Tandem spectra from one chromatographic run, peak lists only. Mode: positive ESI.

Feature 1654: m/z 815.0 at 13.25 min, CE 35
	242.1	0.10
	344.0	0.17
	346.1	0.14
	438.0	1.00
	439.0	0.18
	440.0	0.99
	442.0	0.20
	457.6	0.11
	531.9	0.12
	534.1	0.11

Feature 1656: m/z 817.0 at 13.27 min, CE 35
	346.1	0.16
	438.0	0.44
	439.3	0.15
	440.0	1.00
	441.0	0.11
	442.0	0.41
	457.5	0.11
	533.9	0.13
	536.0	0.08
	619.1	0.07

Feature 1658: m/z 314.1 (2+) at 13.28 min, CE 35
	130.0	0.73
	240.7	0.26
	249.7	0.69
	276.6	0.15
	282.6	0.42
	305.5	0.63
	306.3	0.21
	369.1	1.00
	370.2	0.17
	498.0	0.60

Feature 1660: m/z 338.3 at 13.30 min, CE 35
	132.1	1.00
	133.2	0.07
	151.1	0.02
	207.0	0.67
	208.1	0.02
	297.1	0.03

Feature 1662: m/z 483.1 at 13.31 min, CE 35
	273.0	0.02
	334.9	1.00
	336.0	0.06
	441.0	0.03
	441.9	0.10
	443.0	0.02

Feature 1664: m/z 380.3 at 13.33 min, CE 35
	132.2	0.02
	173.0	0.03
	249.0	0.57
	250.1	0.02
	310.0	0.15
	311.0	0.42
	311.9	1.00
	312.9	0.12

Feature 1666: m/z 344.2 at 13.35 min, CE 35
	165.1	0.07
	195.0	0.08
	268.8	0.03
	276.0	0.03
	294.9	1.00
	296.0	0.02
	326.1	0.04
	326.7	0.45

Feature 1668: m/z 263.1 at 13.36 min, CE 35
	88.1	0.03
	116.0	0.07
	134.0	1.00
	135.0	0.04
	170.0	0.11
	188.0	0.19
	203.1	0.04
	245.0	0.16

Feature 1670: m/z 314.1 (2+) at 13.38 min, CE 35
	130.0	0.89
	240.5	0.19
	249.7	0.63
	276.8	0.21
	282.6	0.32
	296.8	0.18
	305.5	0.63
	306.3	0.28
	369.1	1.00
	498.0	0.78

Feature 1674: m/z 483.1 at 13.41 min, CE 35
	273.1	0.02
	335.0	1.00
	336.1	0.04
	441.1	0.03
	441.9	0.06

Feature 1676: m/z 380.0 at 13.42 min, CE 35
	249.1	0.07
	310.0	0.17
	311.0	0.40
	311.9	1.00
	313.0	0.12
	361.1	0.02

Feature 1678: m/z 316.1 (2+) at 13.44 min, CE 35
	130.1	0.27
	242.0	1.00
	250.2	0.17
	283.3	0.10
	306.0	0.23
	369.1	0.12
	370.1	0.15
	371.2	0.11
	499.1	0.13
	500.1	0.09

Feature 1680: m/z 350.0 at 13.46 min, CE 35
	215.8	0.03
	226.9	0.03
	259.8	0.29
	287.2	0.19
	287.8	0.36
	288.9	0.81
	290.9	0.03
	305.9	1.00
	306.8	0.03
	332.9	0.03

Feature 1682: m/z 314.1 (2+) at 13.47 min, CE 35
	130.0	0.89
	249.6	0.61
	250.5	0.18
	276.8	0.14
	282.7	0.40
	305.5	0.61
	369.1	1.00
	370.1	0.16
	498.1	0.61
	499.1	0.20

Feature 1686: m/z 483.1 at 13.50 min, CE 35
	335.0	1.00
	336.1	0.05
	441.1	0.02
	442.0	0.05

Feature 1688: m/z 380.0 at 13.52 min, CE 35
	249.1	0.05
	310.0	0.17
	311.1	0.58
	312.0	1.00
	313.0	0.11
	360.1	0.04
	361.1	0.04

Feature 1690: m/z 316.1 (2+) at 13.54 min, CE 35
	130.1	0.26
	242.0	1.00
	249.9	0.20
	283.2	0.16
	306.1	0.30
	369.1	0.15
	370.1	0.19
	371.1	0.13
	499.1	0.15
	500.1	0.11

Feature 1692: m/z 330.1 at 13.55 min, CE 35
	132.0	0.15
	150.0	0.51
	151.1	0.04
	168.1	1.00
	169.1	0.07
	210.2	0.04
	286.2	0.04
	294.2	0.05
	311.4	0.04
	312.2	0.13

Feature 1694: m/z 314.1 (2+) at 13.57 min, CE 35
	130.0	0.90
	249.7	0.60
	250.7	0.13
	276.6	0.18
	282.5	0.26
	305.5	0.77
	306.2	0.14
	369.1	1.00
	370.1	0.21
	498.1	0.71

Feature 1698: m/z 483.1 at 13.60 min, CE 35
	272.9	0.03
	335.0	1.00
	336.1	0.06
	441.1	0.03
	442.0	0.09

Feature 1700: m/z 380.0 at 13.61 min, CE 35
	249.1	0.38
	310.0	0.16
	311.0	0.39
	311.9	1.00
	312.9	0.11
	360.0	0.03

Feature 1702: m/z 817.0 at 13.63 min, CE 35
	343.9	0.08
	346.0	0.20
	437.9	0.41
	439.0	0.08
	440.0	1.00
	441.1	0.19
	442.0	0.34
	457.1	0.07
	532.0	0.06
	534.0	0.10

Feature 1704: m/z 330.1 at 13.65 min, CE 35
	132.0	0.15
	150.1	0.51
	151.1	0.05
	168.1	1.00
	169.1	0.06
	182.0	0.08
	198.2	0.07
	210.1	0.04
	294.1	0.07
	312.1	0.15

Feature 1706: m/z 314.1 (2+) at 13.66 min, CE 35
	130.1	0.84
	240.7	0.19
	249.7	0.77
	276.7	0.14
	282.6	0.36
	305.6	0.71
	306.4	0.19
	369.1	1.00
	370.1	0.15
	498.1	0.68

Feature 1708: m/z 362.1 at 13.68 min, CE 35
	136.1	1.00
	137.1	0.09
	299.0	0.09
	300.0	0.03
	301.0	0.05
	315.2	0.02
	320.9	0.03
	342.9	0.03
	344.0	0.03

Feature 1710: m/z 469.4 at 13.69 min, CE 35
	235.2	0.36
	314.3	0.35
	320.1	0.47
	321.0	0.74
	322.0	0.21
	335.0	0.21
	349.9	0.64
	351.0	1.00
	372.8	0.23
	451.3	0.36

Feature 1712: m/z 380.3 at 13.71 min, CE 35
	173.1	0.05
	249.1	1.00
	250.0	0.07
	309.9	0.12
	311.0	0.38
	311.9	0.87
	313.1	0.13

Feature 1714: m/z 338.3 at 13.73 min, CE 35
	132.1	0.76
	133.1	0.06
	151.1	0.04
	176.1	0.07
	207.1	1.00
	208.0	0.06
	291.0	0.02

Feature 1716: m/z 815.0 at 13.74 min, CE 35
	344.0	0.17
	346.0	0.14
	438.0	0.93
	439.0	0.10
	440.0	1.00
	441.0	0.10
	442.0	0.20
	457.5	0.10
	531.9	0.17
	534.0	0.10

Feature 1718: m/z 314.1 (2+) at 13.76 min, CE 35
	130.1	0.81
	240.6	0.17
	249.7	0.70
	273.5	0.11
	282.6	0.31
	305.5	0.67
	306.3	0.14
	369.1	1.00
	498.0	0.64
	499.0	0.13

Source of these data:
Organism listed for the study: Lotus japonicus
Acquired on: LTQ-FT (Thermo Fisher Scientific)
This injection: ecotype: B-129; tissue: flower; organism: Lotus japonicus
Study: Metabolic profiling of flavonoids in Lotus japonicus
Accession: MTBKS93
